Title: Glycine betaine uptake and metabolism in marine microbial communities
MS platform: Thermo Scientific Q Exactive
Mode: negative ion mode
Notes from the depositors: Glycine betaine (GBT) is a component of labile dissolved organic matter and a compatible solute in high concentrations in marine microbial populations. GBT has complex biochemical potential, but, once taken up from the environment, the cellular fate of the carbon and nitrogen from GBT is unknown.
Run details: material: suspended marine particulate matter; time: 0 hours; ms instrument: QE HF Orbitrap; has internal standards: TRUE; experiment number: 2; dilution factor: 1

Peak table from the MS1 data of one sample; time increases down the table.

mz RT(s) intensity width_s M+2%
171.138 1225 1.2e5 7 -
61.027 1227 3.7e5 23 -
362.876 1228 1.8e5 29 -
288.887 1228 1.5e5 7 -
325.892 1228 1.1e5 11 -
60.870 1229 6.7e5 10 -
61.002 1229 3.6e5 7 -
378.873 1229 1.7e5 9 -
456.832 1229 1.3e5 14 -
292.906 1230 2.7e5 34 -
264.900 1230 1.1e5 7 -
105.935 1230 1.1e5 10 -
184.967 1231 1.0e5 10 -
283.907 1232 1.7e5 8 -
397.859 1232 1.2e5 9 -
280.898 1233 2.0e5 40 -
249.970 1233 9.5e4 7 -
146.024 1234 9.1e4 21 -
61.003 1235 2.5e5 8 -
133.059 1235 9.7e4 8 -
61.036 1237 3.0e5 96 -
129.091 1237 1.5e5 84 -
87.019 1237 1.2e5 8 -
118.008 1237 1.0e5 7 -
203.094 1237 9.8e4 8 -
72.008 1238 1.7e5 43 -
72.992 1238 1.4e5 9 -
440.859 1238 1.4e5 12 -
124.001 1238 9.8e4 13 -
130.040 1239 5.7e5 6 -
107.024 1239 5.6e5 6 -
124.051 1239 4.3e5 5 -
175.062 1239 4.3e5 7 -
121.040 1239 3.9e5 8 -
82.040 1239 3.7e5 13 -
65.997 1239 3.6e5 6 -
93.008 1239 3.4e5 8 -
99.019 1239 3.2e5 6 -
152.046 1239 2.1e5 5 -
173.046 1239 2.0e5 11 -
96.056 1239 1.8e5 8 -
140.046 1239 1.7e5 5 -
146.035 1239 1.5e5 7 -
378.874 1239 1.4e5 7 -
150.030 1239 1.3e5 8 -
501.827 1239 1.2e5 8 -
100.039 1239 1.1e5 9 -
133.051 1239 5.0e5 8 -
90.009 1239 4.6e5 6 -
187.062 1239 3.2e5 7 -
166.061 1239 3.1e5 7 -
190.073 1239 2.9e5 6 -
161.046 1239 2.9e5 11 -
113.035 1239 2.2e5 9 -
119.024 1239 2.2e5 11 -
139.050 1239 2.2e5 8 -
173.082 1239 2.2e5 6 -
133.040 1239 1.9e5 8 -
172.062 1239 1.8e5 8 -
365.884 1239 1.8e5 13 -
94.029 1239 1.8e5 24 -
216.089 1239 1.7e5 22 -
134.071 1239 1.7e5 6 -
325.892 1239 1.3e5 23 -
259.920 1240 1.9e5 45 -
120.971 1240 1.5e5 32 -
354.875 1240 1.1e5 6 -
389.871 1241 2.1e5 40 -
409.867 1242 2.6e5 8 -
367.882 1242 1.9e5 15 -
504.834 1242 1.0e5 6 -
353.877 1243 2.7e5 61 -
439.845 1243 2.0e5 51 -
60.974 1243 1.5e5 5 -
199.170 1243 1.4e5 5 -
415.858 1244 1.3e5 8 -
352.895 1245 2.0e5 60 -
417.856 1246 1.6e5 18 -
311.892 1247 2.3e5 43 -
459.841 1247 2.2e5 15 -
347.886 1247 1.8e5 13 -
61.999 1247 1.7e5 8 -
227.964 1248 2.3e5 57 -
61.027 1249 3.3e5 24 -
406.859 1249 2.4e5 58 -
227.960 1249 1.9e5 11 -
117.018 1249 1.5e5 27 -
333.880 1250 3.0e5 65 -
397.860 1250 2.0e5 16 -
386.862 1250 1.9e5 9 -
395.861 1250 1.3e5 8 -
250.921 1251 2.2e5 29 -
165.019 1251 1.4e5 35 -
61.003 1252 3.3e5 10 -
398.870 1252 2.0e5 25 -
451.853 1252 1.4e5 7 -
105.935 1252 1.1e5 13 -
336.889 1253 3.7e5 6 -
249.970 1254 1.3e5 16 -
61.004 1255 4.9e5 7 -
300.894 1255 3.5e5 17 -
214.080 1255 1.8e5 75 -
484.838 1255 1.4e5 14 -
342.879 1255 1.3e5 28 -
119.024 1255 3.3e5 20 -
164.082 1255 1.7e5 8 -
112.998 1255 9.1e4 16 -
118.040 1256 6.1e5 8 -
171.138 1257 1.6e5 34 -
440.860 1258 1.4e5 14 -
72.008 1259 1.5e5 16 -
61.009 1260 1.9e5 8 -
415.858 1260 1.7e5 13 -
184.062 1260 1.6e5 11 -
225.089 1260 1.2e5 14 -
191.093 1260 9.9e4 8 -
61.017 1261 3.4e5 8 -
60.967 1261 2.1e5 8 -
60.974 1261 1.5e5 9 -
238.949 1261 1.1e5 8 -
129.030 1261 8.5e4 9 -
61.027 1262 3.1e5 35 -
350.868 1262 1.3e5 23 -
112.985 1263 1.5e5 29 -
256.911 1264 1.3e5 26 -
239.923 1264 1.2e5 24 -
456.832 1265 1.4e5 9 -
448.844 1266 1.5e5 4 -
362.876 1266 1.5e5 27 -
132.983 1266 9.6e4 7 -
138.030 1268 1.7e5 14 -
108.039 1268 1.6e5 19 -
210.078 1268 1.1e5 8 -
61.998 1269 2.1e5 11 -
120.971 1269 1.9e5 22 -
373.873 1269 1.3e5 8 -
129.055 1270 8.0e4 6 -
190.073 1271 2.3e5 19 -
395.861 1271 1.4e5 13 -
345.888 1271 2.5e5 36 -
280.906 1271 1.5e5 8 -
397.859 1271 1.3e5 10 -
148.961 1271 9.6e4 9 -
288.887 1272 2.1e5 12 -
123.019 1273 2.1e5 9 -
160.062 1273 1.9e5 17 -
165.019 1273 1.2e5 24 -
135.030 1273 1.2e5 16 -
409.868 1274 1.7e5 9 -
325.892 1274 1.5e5 8 -
456.832 1274 1.4e5 7 -
174.067 1274 1.4e5 12 -
191.093 1274 1.3e5 14 -
76.987 1275 1.8e5 6 -
365.884 1275 1.4e5 11 -
89.023 1275 1.3e5 26 -
107.024 1276 6.4e5 10 -
173.046 1276 3.4e5 16 -
116.024 1276 3.0e5 7 -
198.078 1276 3.0e5 11 -
133.040 1276 2.9e5 14 -
216.089 1276 2.5e5 18 -
173.082 1276 2.5e5 21 -
108.056 1276 2.4e5 11 -
201.078 1276 2.3e5 12 -
69.008 1276 2.3e5 12 -
138.030 1276 2.3e5 9 -
133.059 1276 2.2e5 37 -
191.057 1276 2.1e5 25 -
134.071 1276 2.1e5 35 -
120.019 1276 2.0e5 8 -
205.073 1276 2.0e5 14 -
84.019 1276 2.0e5 28 -
98.035 1276 1.8e5 13 -
96.056 1276 1.8e5 34 -
188.057 1276 1.8e5 21 -
179.057 1276 1.6e5 14 -
228.089 1276 1.5e5 24 -
128.034 1276 1.3e5 9 -
512.823 1276 1.3e5 14 -
156.056 1276 1.2e5 7 -
386.863 1277 1.7e5 12 -
84.008 1278 2.0e5 12 -
98.966 1278 1.4e5 13 -
165.078 1278 1.0e5 12 -
415.858 1279 1.2e5 4 -
434.843 1281 1.3e5 25 -
123.901 1282 1.5e5 13 -
129.055 1282 1.4e5 7 -
119.060 1282 1.2e5 11 -
548.817 1284 2.1e5 5 -
417.856 1284 2.1e5 8 -
397.860 1284 2.1e5 5 -
67.029 1284 2.1e5 19 -
459.841 1284 1.9e5 9 -
92.049 1284 1.8e5 92 -
389.872 1285 2.9e5 11 -
409.867 1285 2.6e5 11 -
515.832 1285 1.9e5 4 -
462.850 1285 1.7e5 11 -
495.837 1285 1.5e5 10 -
601.801 1286 2.7e5 5 -
140.965 1287 6.5e5 14 -
171.138 1287 1.6e5 5 -
213.073 1287 1.3e5 4 -
60.979 1287 2.5e5 19 -
227.961 1287 2.3e5 16 -
129.091 1288 1.4e5 5 -
215.074 1288 1.4e5 6 -
61.017 1289 2.9e5 9 -
312.902 1290 4.1e5 5 -
196.935 1290 1.9e5 7 -
180.926 1290 1.6e5 4 -
186.078 1292 5.4e5 5 -
146.071 1292 5.4e5 7 -
165.077 1293 6.8e5 5 -
160.062 1293 5.3e5 4 -
134.071 1293 4.1e5 4 -
